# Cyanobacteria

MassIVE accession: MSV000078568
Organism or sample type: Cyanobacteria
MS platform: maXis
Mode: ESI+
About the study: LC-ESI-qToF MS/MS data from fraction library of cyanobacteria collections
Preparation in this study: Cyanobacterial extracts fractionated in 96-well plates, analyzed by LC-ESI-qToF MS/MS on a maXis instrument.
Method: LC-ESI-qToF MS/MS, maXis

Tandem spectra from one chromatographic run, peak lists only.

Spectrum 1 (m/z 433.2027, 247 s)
<peaks>
119.0904[954]
121.1036[723]
123.0454[662]
133.9565[646]
173.1380[708]
184.0692[708]
191.0501[692]
197.0663[600]
200.1292[692]
203.1449[1000]
210.1142[708]
219.0954[800]
238.1152[831]
239.1527[754]
257.1007[815]
294.0357[646]
320.1869[615]
334.1978[723]
352.2011[662]
366.2678[723]
412.2690[800]
431.1745[631]
</peaks>

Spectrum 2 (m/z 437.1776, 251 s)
<peaks>
110.0046[233]
111.0278[237]
126.0978[269]
152.1198[233]
153.0630[215]
168.9576[278]
177.0544[228]
220.0797[352]
226.0783[215]
233.1155[219]
238.0897[1000]
239.0962[306]
262.1036[233]
292.0994[265]
301.1776[215]
310.1378[388]
352.2162[215]
365.2707[219]
380.3500[310]
434.2685[251]
435.2032[283]
435.2430[402]
</peaks>

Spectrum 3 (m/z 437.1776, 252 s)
<peaks>
152.0544[132]
174.0925[140]
190.0705[155]
194.0592[150]
196.1006[124]
220.0817[280]
238.0885[1000]
239.0970[127]
243.0950[127]
302.0969[174]
340.0080[150]
355.1430[153]
357.2354[117]
363.1573[168]
368.1441[145]
384.4207[124]
404.9050[140]
433.7198[119]
434.1469[119]
434.2455[197]
434.2879[179]
435.3275[124]
</peaks>

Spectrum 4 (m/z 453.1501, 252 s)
<peaks>
168.0466[625]
187.1059[671]
195.0735[719]
249.1526[1000]
261.9970[781]
262.1775[688]
275.0949[562]
277.1289[609]
304.8603[594]
310.1270[578]
317.8968[578]
357.1413[547]
364.1870[578]
373.2062[671]
374.8922[750]
375.2006[719]
377.1733[734]
397.1804[578]
415.2106[609]
420.2712[703]
427.7179[875]
437.1879[609]
</peaks>

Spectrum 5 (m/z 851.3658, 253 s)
<peaks>
139.1146[55]
166.0671[68]
238.0906[58]
242.2144[80]
259.0543[55]
313.1768[92]
365.1410[77]
413.9179[73]
428.2820[73]
436.2649[167]
437.1932[1000]
437.4376[62]
438.1981[435]
438.2873[55]
439.1974[76]
477.2694[61]
478.2352[55]
500.9629[55]
613.2635[77]
630.2513[80]
755.5333[71]
787.1229[58]
</peaks>

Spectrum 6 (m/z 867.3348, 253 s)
<peaks>
182.0897[59]
301.1739[77]
415.9856[99]
437.1982[171]
438.1873[116]
438.2164[138]
450.2878[60]
452.1147[76]
453.1643[1000]
453.7979[62]
454.1715[415]
455.1698[143]
455.2788[60]
458.1116[70]
478.2024[67]
566.8015[64]
596.5613[67]
599.7789[65]
630.2814[64]
704.7337[64]
825.8272[59]
865.4545[59]
</peaks>

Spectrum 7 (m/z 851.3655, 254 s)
<peaks>
120.9875[40]
168.0350[53]
199.1167[41]
232.0909[40]
349.1148[51]
368.1707[39]
434.2378[40]
435.2369[52]
436.1479[49]
436.2671[159]
437.1920[1000]
438.1939[298]
438.2721[44]
439.1952[101]
439.2484[48]
444.8115[38]
499.1779[37]
649.6963[39]
698.0390[39]
751.1790[55]
768.7092[39]
774.9077[39]
</peaks>

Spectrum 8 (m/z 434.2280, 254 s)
<peaks>
144.0714[460]
153.0366[513]
167.0611[416]
171.1141[354]
183.9610[372]
225.9105[372]
237.1241[398]
273.1407[425]
301.2187[416]
303.1667[407]
309.1637[1000]
338.1533[363]
338.2888[434]
364.1906[354]
367.1441[381]
370.2359[354]
386.2138[451]
399.2018[372]
403.2604[363]
412.2430[389]
414.1931[425]
419.1945[363]
</peaks>

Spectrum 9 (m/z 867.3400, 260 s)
<peaks>
437.1955[58]
438.1987[31]
453.1669[1000]
454.1718[321]
455.1691[130]
456.1667[74]
</peaks>

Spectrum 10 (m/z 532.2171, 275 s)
<peaks>
135.0854[269]
158.9681[264]
167.1411[216]
208.0937[608]
210.0970[229]
263.1961[326]
264.1797[207]
292.2128[264]
308.2245[326]
312.2093[335]
320.2170[326]
336.2533[1000]
337.2563[233]
362.2258[207]
362.2721[220]
398.2950[308]
406.2643[317]
408.2618[211]
420.2729[652]
421.2804[392]
421.3292[225]
530.2630[225]
</peaks>

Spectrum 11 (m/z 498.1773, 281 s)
<peaks>
237.1185[50]
254.1544[51]
277.0963[50]
304.2041[87]
311.1203[64]
332.2051[274]
333.2140[116]
334.2234[52]
350.2114[51]
378.2451[1000]
378.3053[114]
379.2476[323]
380.2508[165]
380.4125[60]
381.2359[51]
400.2254[333]
401.2415[111]
417.3678[54]
418.2404[157]
434.2320[59]
482.2314[55]
495.3195[62]
</peaks>

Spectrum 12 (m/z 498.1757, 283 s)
<peaks>
126.0375[73]
180.0811[78]
233.1173[74]
243.2132[98]
264.1870[76]
282.9011[79]
310.2080[74]
332.1992[260]
333.2113[105]
353.9143[76]
362.2604[74]
378.2444[1000]
379.2498[284]
384.2510[120]
400.2272[193]
401.2339[90]
402.2864[73]
418.2386[122]
420.9739[86]
445.0935[105]
455.2879[74]
480.2794[76]
</peaks>

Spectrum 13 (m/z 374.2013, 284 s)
<peaks>
95.0484[889]
97.0144[544]
103.9567[500]
105.0657[600]
137.0422[567]
152.0680[489]
161.0929[766]
171.1141[511]
203.1107[667]
218.0906[522]
221.1198[533]
223.1280[500]
243.1011[577]
261.1471[511]
275.1242[522]
286.1154[500]
287.9716[533]
288.1667[1000]
289.1921[600]
331.1452[711]
332.1631[878]
343.9167[577]
</peaks>

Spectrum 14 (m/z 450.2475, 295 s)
<peaks>
137.0283[887]
165.0195[592]
182.0626[577]
188.1080[901]
199.0463[901]
209.0388[563]
245.1222[690]
251.1513[606]
263.0738[845]
264.0982[648]
277.1683[606]
284.0331[592]
308.1040[648]
309.8358[704]
323.9399[915]
342.1359[732]
360.9008[592]
386.2701[1000]
404.4401[592]
413.2617[620]
431.2689[620]
434.1754[606]
</peaks>

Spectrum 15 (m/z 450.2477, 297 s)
<peaks>
130.0234[635]
131.0809[635]
137.0960[762]
176.0914[651]
179.0753[682]
214.9305[651]
215.0385[730]
230.1573[667]
239.2128[873]
258.1772[635]
268.8811[682]
293.2067[667]
315.9301[730]
321.2555[762]
323.0739[667]
344.1530[651]
344.8918[635]
346.2053[1000]
359.2431[810]
370.8758[698]
401.4001[778]
430.2943[651]
</peaks>

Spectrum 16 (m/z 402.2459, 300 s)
<peaks>
145.1008[115]
170.0200[108]
175.0763[105]
183.1820[103]
189.0771[105]
217.1044[112]
242.1342[130]
247.1149[144]
286.1139[157]
319.1549[115]
321.2560[110]
323.2318[130]
329.0403[154]
345.0365[105]
359.8739[105]
360.1383[108]
362.6583[117]
381.2862[161]
382.1927[142]
383.0370[130]
384.2729[115]
400.2106[1000]
</peaks>

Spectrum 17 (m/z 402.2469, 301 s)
<peaks>
124.9938[68]
158.1134[64]
161.1007[109]
168.0970[62]
203.0899[62]
206.0516[71]
212.1705[77]
252.1715[79]
285.9723[74]
289.1687[77]
294.1654[82]
301.1386[157]
302.1766[67]
302.2631[71]
319.1488[242]
321.1487[68]
346.2796[76]
355.1582[65]
361.0073[68]
382.1980[106]
399.2778[68]
400.2105[1000]
</peaks>

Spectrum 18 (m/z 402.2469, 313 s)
<peaks>
96.1108[667]
109.0983[560]
135.0806[512]
143.0899[607]
145.0598[572]
165.0836[762]
167.0689[512]
187.1495[548]
189.0111[643]
200.1685[560]
206.0886[524]
210.1198[512]
245.1754[584]
250.1369[595]
298.1556[691]
330.0010[679]
336.9138[512]
357.1563[607]
359.2405[869]
373.1946[500]
378.8062[726]
381.2757[1000]
</peaks>

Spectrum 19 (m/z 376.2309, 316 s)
<peaks>
139.0774[39]
163.0750[49]
173.0938[42]
173.1357[45]
179.1051[87]
197.1281[46]
215.0303[47]
216.1175[46]
225.1250[36]
229.0933[47]
251.0701[42]
251.1618[1000]
252.1635[57]
253.1676[81]
259.1286[44]
260.1356[38]
261.1382[39]
313.1870[37]
313.8507[42]
315.1983[41]
343.0102[46]
374.2282[74]
</peaks>

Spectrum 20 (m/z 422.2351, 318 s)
<peaks>
165.0682[99]
180.0809[97]
217.1217[122]
219.1010[233]
222.0934[101]
234.0904[108]
268.1311[127]
281.1694[454]
285.2153[111]
297.1735[104]
310.9161[101]
318.1842[106]
331.1445[111]
341.9080[101]
342.8766[118]
372.1226[108]
375.2507[106]
390.2179[104]
402.2621[184]
405.2975[127]
419.2391[265]
420.2728[1000]
</peaks>

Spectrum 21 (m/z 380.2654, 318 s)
<peaks>
109.0649[766]
111.0843[392]
147.0105[439]
161.0905[374]
181.0839[346]
223.1276[364]
229.1982[402]
233.0805[420]
260.1221[346]
269.1946[439]
276.2217[392]
281.1859[458]
311.1477[355]
314.1956[337]
334.2370[467]
335.2449[1000]
336.2565[449]
350.2264[234]
361.2794[402]
363.2645[523]
378.2432[514]
</peaks>

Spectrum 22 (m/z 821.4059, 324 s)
<peaks>
181.8882[85]
219.0587[73]
286.7805[84]
289.1162[110]
289.1365[149]
303.1142[109]
335.1093[752]
336.1101[224]
337.0051[84]
337.1074[326]
338.1035[125]
390.2279[75]
442.1821[1000]
443.0209[73]
443.1834[326]
444.0352[75]
444.1383[75]
444.1820[525]
445.1802[155]
497.2720[75]
727.2288[80]
729.3344[89]
</peaks>

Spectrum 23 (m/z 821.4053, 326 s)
<peaks>
289.1221[64]
301.1237[107]
332.8565[31]
335.1101[714]
336.1098[97]
337.1063[386]
338.1056[88]
339.2050[31]
423.9887[34]
442.1829[1000]
443.1862[272]
444.1806[523]
445.1859[103]
446.1822[62]
491.2281[30]
553.4711[39]
</peaks>

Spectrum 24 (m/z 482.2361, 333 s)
<peaks>
131.0467[495]
223.0061[426]
224.9870[386]
232.0484[535]
240.0385[505]
252.1635[376]
272.2105[396]
289.1864[376]
299.0876[426]
300.1626[386]
305.1174[426]
336.1871[386]
355.2179[406]
366.3965[386]
374.2141[396]
385.2639[436]
396.8630[545]
402.2600[1000]
406.3439[515]
450.0657[525]
479.2453[386]
480.2486[495]
</peaks>

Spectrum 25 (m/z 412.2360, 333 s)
<peaks>
125.0538[96]
136.0214[92]
137.0401[94]
208.1366[128]
208.1653[96]
243.1694[103]
254.2045[94]
274.8902[96]
276.1820[208]
278.8936[92]
300.8872[96]
304.1689[361]
348.1968[139]
350.2116[1000]
351.2204[424]
351.2681[126]
352.2101[188]
376.2287[213]
381.2195[92]
394.2394[267]
395.2413[137]
396.2716[112]
</peaks>

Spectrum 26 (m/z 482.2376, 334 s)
<peaks>
132.9080[427]
145.9001[345]
223.0954[400]
226.1829[454]
244.0766[418]
251.1547[373]
252.1669[400]
253.1459[345]
275.8680[473]
314.1569[445]
317.2016[400]
320.1934[518]
338.2780[373]
349.1484[400]
367.6708[409]
398.2641[391]
402.2627[1000]
414.0475[355]
450.2602[364]
458.2267[400]
460.7396[500]
480.2512[364]
</peaks>

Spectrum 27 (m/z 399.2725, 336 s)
<peaks>
111.0402[567]
118.0716[608]
127.0560[608]
157.1162[757]
163.1457[581]
176.0649[648]
214.0735[703]
223.1339[567]
244.1449[581]
261.1856[608]
262.9255[635]
287.0434[689]
296.2763[567]
303.2186[635]
306.2309[662]
343.2046[811]
357.1394[729]
380.2350[797]
380.2807[1000]
382.2927[635]
385.2365[595]
397.2693[554]
</peaks>

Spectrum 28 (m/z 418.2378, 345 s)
<peaks>
109.1088[420]
123.0455[397]
167.0613[405]
213.1171[359]
215.1760[366]
221.1206[351]
233.1179[328]
238.8684[305]
256.9924[336]
288.9150[328]
338.2490[420]
340.8750[328]
358.3048[336]
368.0643[321]
371.0066[351]
375.2241[382]
379.7408[359]
401.3248[435]
402.2587[1000]
415.3165[313]
416.2388[748]
416.6886[344]
</peaks>

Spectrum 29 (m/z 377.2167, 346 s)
<peaks>
95.0892[260]
101.0396[260]
109.0629[1000]
111.0824[322]
113.0406[345]
115.0419[277]
123.0389[232]
149.1371[328]
193.1599[237]
223.0926[237]
227.1490[972]
239.1977[260]
257.1041[299]
265.1705[266]
273.1871[243]
297.0881[305]
318.2414[237]
334.2382[927]
335.2248[305]
352.2297[396]
359.1644[339]
375.2072[390]
</peaks>

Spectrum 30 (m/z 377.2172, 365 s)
<peaks>
105.0699[137]
109.0635[521]
131.0833[132]
137.0542[120]
159.1212[165]
189.0988[118]
199.1562[112]
226.1681[115]
252.1526[120]
254.2098[255]
263.8433[115]
265.0246[188]
272.2149[132]
304.2562[120]
306.2209[109]
308.9121[162]
319.2541[123]
331.2499[143]
334.2361[1000]
352.2258[115]
375.1666[112]
375.2510[202]
</peaks>

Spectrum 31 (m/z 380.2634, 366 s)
<peaks>
81.0520[74]
109.0635[1000]
110.0687[72]
126.0867[117]
127.1079[76]
183.1390[91]
184.0802[71]
199.1427[91]
208.1701[97]
235.0633[75]
254.2081[211]
312.1146[79]
316.2227[82]
317.2283[87]
333.2238[114]
334.2397[794]
335.2424[115]
336.2134[192]
350.2823[75]
357.1946[69]
362.2769[136]
378.1913[72]
</peaks>

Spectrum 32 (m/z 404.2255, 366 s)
<peaks>
119.0905[50]
135.0508[50]
148.0648[45]
152.0610[61]
161.1034[60]
176.0694[118]
194.1603[50]
207.0674[49]
237.1215[50]
251.1716[46]
270.0972[52]
277.1095[65]
280.1994[51]
281.1547[100]
292.1653[45]
294.1589[54]
297.1638[46]
329.2355[45]
373.2607[55]
401.3039[77]
402.2619[1000]
402.3625[49]
</peaks>

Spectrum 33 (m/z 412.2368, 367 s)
<peaks>
124.1166[59]
224.1485[65]
237.1493[64]
248.9553[59]
252.1394[82]
266.1602[89]
278.1477[60]
292.2097[81]
294.1504[150]
299.1849[74]
302.1907[82]
303.2009[78]
320.2010[149]
330.1904[105]
348.2029[142]
350.2162[81]
365.2370[59]
376.2304[156]
377.2374[103]
394.2423[1000]
395.2408[215]
396.2401[197]
</peaks>

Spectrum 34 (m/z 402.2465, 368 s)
<peaks>
130.8556[325]
165.0965[280]
174.9604[293]
176.0715[1000]
182.0630[280]
205.1157[280]
220.0976[376]
223.1223[274]
231.0705[293]
239.2870[325]
245.0698[357]
288.9218[299]
291.1590[287]
310.1588[287]
326.0253[280]
333.2054[287]
335.2414[331]
355.1584[293]
357.2507[338]
386.8405[287]
399.2999[299]
399.8588[274]
</peaks>

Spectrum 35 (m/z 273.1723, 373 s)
<peaks>
76.9810[796]
101.9513[796]
118.9473[674]
136.9725[755]
146.9308[836]
180.8750[734]
183.1063[898]
185.0424[979]
187.9863[755]
188.1173[979]
197.0913[919]
207.0211[979]
212.1094[816]
231.2517[898]
243.1383[796]
252.1334[776]
253.1869[939]
270.8953[714]
271.1181[1000]
271.2755[836]
</peaks>

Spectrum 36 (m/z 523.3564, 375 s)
<peaks>
54.0202[45]
148.1346[41]
154.9185[41]
155.0597[39]
209.1974[37]
235.1664[38]
240.1956[38]
273.1825[1000]
274.1834[202]
277.1400[38]
291.1936[221]
292.1955[81]
324.8720[37]
329.1732[39]
337.1510[39]
374.1869[36]
377.9850[39]
425.0214[45]
445.2059[57]
459.3260[44]
495.9587[45]
498.4929[39]
</peaks>

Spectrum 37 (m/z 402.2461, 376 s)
<peaks>
178.7906[532]
188.0677[1000]
189.0787[671]
189.1563[810]
209.0769[607]
219.1061[557]
273.1667[595]
278.1672[759]
283.2598[974]
284.2651[557]
307.1550[569]
319.1794[532]
321.2559[709]
328.1526[544]
343.6624[532]
351.1599[582]
354.8846[633]
358.1541[532]
384.2585[721]
385.2331[633]
399.2166[582]
400.2389[544]
</peaks>

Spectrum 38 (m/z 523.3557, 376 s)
<peaks>
149.0934[77]
154.1245[73]
209.1172[83]
250.0521[83]
265.1784[83]
270.1508[80]
273.1829[1000]
273.2495[97]
274.1855[306]
274.2210[71]
275.1853[73]
276.0930[71]
291.1891[373]
292.2076[87]
408.8679[71]
413.2260[73]
428.2576[73]
437.2548[80]
449.8045[105]
465.8723[71]
489.4740[82]
498.9828[71]
</peaks>

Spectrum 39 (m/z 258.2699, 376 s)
<peaks>
121.1037[322]
128.0610[308]
135.1154[594]
141.0488[280]
149.0666[350]
154.0257[280]
163.1484[252]
173.0987[294]
175.1510[385]
179.0355[259]
183.1738[259]
189.1645[399]
193.0800[259]
197.9643[273]
199.9210[538]
212.1387[273]
212.1792[259]
214.9162[280]
218.1084[462]
221.0963[420]
229.1818[371]
256.3034[1000]
</peaks>

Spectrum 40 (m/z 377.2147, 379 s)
<peaks>
109.0649[594]
147.9361[151]
157.0613[123]
197.1750[141]
209.1514[132]
226.9526[148]
227.1446[123]
231.1759[182]
252.1933[160]
254.2048[255]
265.1906[175]
279.1955[249]
287.9308[157]
297.1939[126]
306.8790[129]
315.1945[135]
333.2810[172]
334.2344[1000]
342.2943[132]
357.1372[129]
362.2803[274]
375.2196[209]
</peaks>

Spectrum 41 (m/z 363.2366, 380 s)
<peaks>
109.0703[264]
133.0640[213]
165.9900[241]
167.1511[204]
175.1392[204]
213.2240[185]
217.1040[181]
226.9497[310]
235.1238[194]
240.1965[213]
245.2221[194]
249.1776[190]
253.1869[185]
281.1758[190]
284.2513[194]
312.8809[208]
343.3041[204]
350.3579[190]
356.2202[185]
359.2204[315]
361.2379[1000]
361.3095[245]
</peaks>

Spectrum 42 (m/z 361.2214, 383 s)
<peaks>
105.0637[439]
109.1034[579]
123.0763[327]
147.9726[374]
158.9629[411]
189.1644[374]
226.9529[327]
235.1293[626]
249.1448[290]
254.1571[486]
277.1356[346]
286.3123[355]
287.0975[327]
287.1987[374]
337.1404[336]
338.9189[355]
341.2975[364]
343.2159[393]
359.2195[1000]
</peaks>

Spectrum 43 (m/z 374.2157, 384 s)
<peaks>
117.0274[268]
135.0484[303]
160.0818[268]
162.9757[289]
163.1180[352]
215.9944[331]
222.1186[289]
238.1124[275]
251.1582[275]
262.1746[310]
263.1262[331]
267.1575[366]
278.9280[345]
285.1217[296]
322.1985[303]
333.6525[324]
347.2918[275]
350.0420[303]
355.1098[359]
357.3713[275]
359.2251[310]
372.1646[1000]
</peaks>

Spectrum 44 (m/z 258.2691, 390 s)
<peaks>
95.0872[60]
123.1161[67]
149.1322[67]
167.1384[64]
172.0371[55]
175.0946[72]
178.9875[102]
185.9209[55]
188.0192[56]
188.9809[59]
189.1673[57]
200.0588[65]
200.1095[59]
201.0087[64]
216.9254[75]
226.1022[69]
227.0369[65]
228.1208[74]
237.1243[60]
240.2670[59]
256.2600[134]
256.2998[1000]
</peaks>

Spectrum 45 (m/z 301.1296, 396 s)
<peaks>
93.9012[454]
149.9817[409]
250.9971[489]
258.2749[296]
259.2754[443]
279.0241[841]
297.0707[466]
299.0809[454]
299.3116[1000]
</peaks>

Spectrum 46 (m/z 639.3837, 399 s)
<peaks>
125.1628[468]
159.1184[545]
171.0620[571]
189.1615[493]
220.9303[506]
262.2159[610]
263.1288[468]
287.1479[468]
335.1259[1000]
361.1960[454]
364.2095[468]
364.2969[506]
368.3158[480]
375.2006[558]
392.1939[506]
398.0255[610]
402.2670[468]
477.8650[532]
485.2463[519]
498.3243[493]
637.0950[468]
637.3691[415]
</peaks>

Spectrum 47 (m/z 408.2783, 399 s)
<peaks>
109.0629[651]
133.0824[651]
140.0528[1000]
141.0767[666]
151.1073[561]
153.0735[712]
161.1131[576]
162.1202[697]
164.1157[697]
180.0487[637]
199.0633[637]
226.9587[606]
240.0939[546]
253.0190[561]
255.1701[712]
275.1343[561]
278.1668[682]
297.2351[606]
327.1866[682]
334.2738[849]
380.2553[666]
406.2252[970]
</peaks>

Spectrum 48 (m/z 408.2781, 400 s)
<peaks>
97.1048[692]
124.0189[474]
149.0764[551]
149.0934[500]
192.0802[705]
203.1819[538]
209.0683[603]
221.1881[628]
249.1843[616]
255.1757[821]
258.1840[564]
300.9049[513]
313.2054[551]
360.8903[538]
369.2146[526]
375.7294[679]
377.6570[782]
380.2605[897]
404.2689[487]
405.2379[487]
406.2158[679]
406.2630[1000]
</peaks>

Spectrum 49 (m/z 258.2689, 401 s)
<peaks>
114.0920[456]
123.0810[389]
127.1237[411]
140.0650[456]
149.1301[444]
178.9933[1000]
183.0880[444]
196.1040[456]
201.0966[444]
206.0178[555]
206.1121[511]
230.1792[456]
234.0850[467]
234.9384[422]
236.1053[422]
240.2768[656]
254.9930[411]
256.2739[378]
256.3009[811]
</peaks>

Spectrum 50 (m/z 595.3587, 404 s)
<peaks>
135.0507[650]
141.0441[667]
199.1113[650]
215.0896[767]
216.0733[783]
246.1147[633]
287.1517[966]
308.2898[1000]
331.1740[633]
381.2899[667]
465.3441[633]
475.2370[733]
495.3108[783]
504.8170[733]
508.1703[650]
512.7526[817]
537.3837[900]
549.2230[717]
552.2684[717]
578.3130[783]
592.4949[650]
593.2897[883]
</peaks>

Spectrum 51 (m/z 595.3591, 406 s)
<peaks>
139.0748[636]
155.0699[598]
158.9028[494]
167.0690[675]
199.0888[532]
200.0974[506]
220.9306[649]
227.0969[636]
229.0447[532]
265.0732[585]
273.0587[532]
312.0369[662]
331.1748[1000]
343.1825[506]
425.8226[519]
440.8664[532]
506.7981[585]
509.2639[727]
510.2811[740]
511.1492[740]
562.7623[506]
593.4350[701]
</peaks>

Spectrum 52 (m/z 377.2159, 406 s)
<peaks>
109.0635[607]
111.0760[292]
128.9522[331]
177.0914[400]
179.9501[300]
192.1298[354]
204.0565[315]
217.1189[292]
226.1830[685]
235.1271[308]
254.2209[415]
273.1442[362]
286.9425[331]
299.1293[285]
316.2242[408]
334.2350[908]
338.3074[308]
352.2236[292]
362.2867[377]
375.2127[1000]
375.2495[892]
375.7138[346]
</peaks>

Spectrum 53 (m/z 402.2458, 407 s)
<peaks>
133.0642[493]
133.0849[1000]
135.0484[644]
139.0865[644]
155.1074[534]
214.9162[548]
217.1072[754]
247.1367[740]
254.9448[575]
266.1404[493]
321.8983[507]
343.2111[740]
356.1605[575]
383.2239[493]
385.2644[521]
387.2594[479]
399.2809[986]
400.2875[863]
</peaks>

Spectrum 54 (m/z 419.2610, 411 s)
<peaks>
99.0422[662]
142.0598[647]
151.1466[588]
154.0206[603]
259.8654[603]
293.1318[1000]
294.1414[985]
307.2176[794]
313.1346[632]
330.2144[706]
332.9507[588]
333.1759[809]
335.2791[765]
341.1136[706]
357.2504[647]
373.1447[720]
379.0193[618]
385.2601[588]
387.1964[662]
400.1968[750]
417.2198[691]
417.2967[618]
</peaks>

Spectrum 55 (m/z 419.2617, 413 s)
<peaks>
109.0607[480]
112.0471[493]
156.0949[493]
172.0760[584]
196.9849[532]
198.7908[506]
217.1156[597]
220.9373[558]
224.0802[597]
254.9093[597]
265.1796[597]
282.9037[493]
289.1478[636]
289.9437[584]
293.1402[1000]
298.2894[493]
309.2194[701]
324.7572[623]
333.1733[584]
387.6739[649]
416.2774[506]
417.3435[649]
</peaks>

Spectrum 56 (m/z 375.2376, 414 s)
<peaks>
123.0431[719]
125.1316[842]
151.0730[912]
153.1375[719]
157.0987[772]
221.1155[1000]
255.2304[702]
258.9387[824]
262.1514[894]
274.2766[842]
280.0754[860]
288.9256[807]
291.1901[754]
293.2110[754]
307.2208[982]
309.2825[877]
335.2898[666]
352.6527[824]
356.7912[666]
373.1932[789]
373.2502[719]
373.3789[772]
</peaks>

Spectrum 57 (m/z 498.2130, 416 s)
<peaks>
109.0651[79]
126.0910[85]
138.0930[81]
175.1104[100]
216.1350[90]
255.1196[89]
256.2239[214]
286.0801[92]
318.2437[253]
319.2498[87]
362.1000[83]
364.2864[1000]
365.2890[380]
366.2856[135]
386.2605[83]
413.8534[87]
435.2967[83]
436.2648[81]
447.9364[89]
455.3131[83]
495.5209[74]
495.8178[90]
</peaks>

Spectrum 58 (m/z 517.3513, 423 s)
<peaks>
158.9729[880]
270.3190[506]
301.1151[542]
310.1479[579]
313.1767[506]
350.9282[554]
382.8144[506]
383.0130[759]
385.2404[506]
387.8701[494]
406.8897[506]
419.1904[747]
453.1503[518]
464.0392[591]
472.1849[494]
472.2991[518]
475.2754[735]
494.2053[627]
511.1892[506]
515.1974[1000]
515.3331[579]
515.4099[506]
</peaks>

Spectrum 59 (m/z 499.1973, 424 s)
<peaks>
136.0098[258]
149.1029[415]
158.9678[333]
203.1049[299]
210.1925[265]
226.8807[279]
226.9533[1000]
232.1636[279]
258.1195[313]
270.3124[571]
336.1359[279]
352.2754[292]
357.2501[292]
364.2841[483]
365.2878[347]
387.9210[394]
390.1862[326]
403.2683[279]
419.2218[694]
420.2220[272]
456.2171[313]
497.3093[340]
</peaks>

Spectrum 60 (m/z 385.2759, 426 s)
<peaks>
161.1258[593]
190.0742[1000]
211.0990[712]
214.0007[814]
226.1648[678]
233.1108[644]
236.9004[780]
264.1113[831]
276.1720[746]
282.2783[644]
294.2010[475]
305.2391[661]
316.3371[593]
318.9657[644]
320.9737[644]
323.2241[746]
</peaks>

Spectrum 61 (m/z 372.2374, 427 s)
<peaks>
185.0452[128]
194.9373[199]
240.9214[125]
242.2857[138]
261.8328[115]
264.1956[144]
270.3127[106]
271.3198[167]
293.2086[1000]
294.2169[266]
295.1937[122]
295.2177[119]
295.2587[122]
307.8843[135]
309.9027[119]
310.0078[125]
325.1635[176]
328.1380[125]
369.4093[157]
370.2284[138]
</peaks>

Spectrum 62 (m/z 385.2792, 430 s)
<peaks>
100.0787[712]
117.0721[808]
133.0660[866]
175.0335[885]
183.0412[750]
192.1154[866]
205.0722[712]
220.1082[712]
221.1636[943]
270.3196[789]
278.8571[962]
281.1652[789]
297.9144[1000]
312.9436[808]
313.1620[731]
320.2140[866]
336.8765[789]
346.1712[808]
365.3112[789]
367.2196[866]
371.6650[750]
383.3356[981]
</peaks>

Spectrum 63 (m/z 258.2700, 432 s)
<peaks>
122.0976[524]
125.1270[429]
134.0691[607]
140.0102[535]
165.1600[488]
169.2029[440]
189.1644[393]
198.9311[452]
213.0929[488]
219.1025[488]
234.0535[417]
252.9554[524]
256.2632[1000]
256.2980[464]
</peaks>
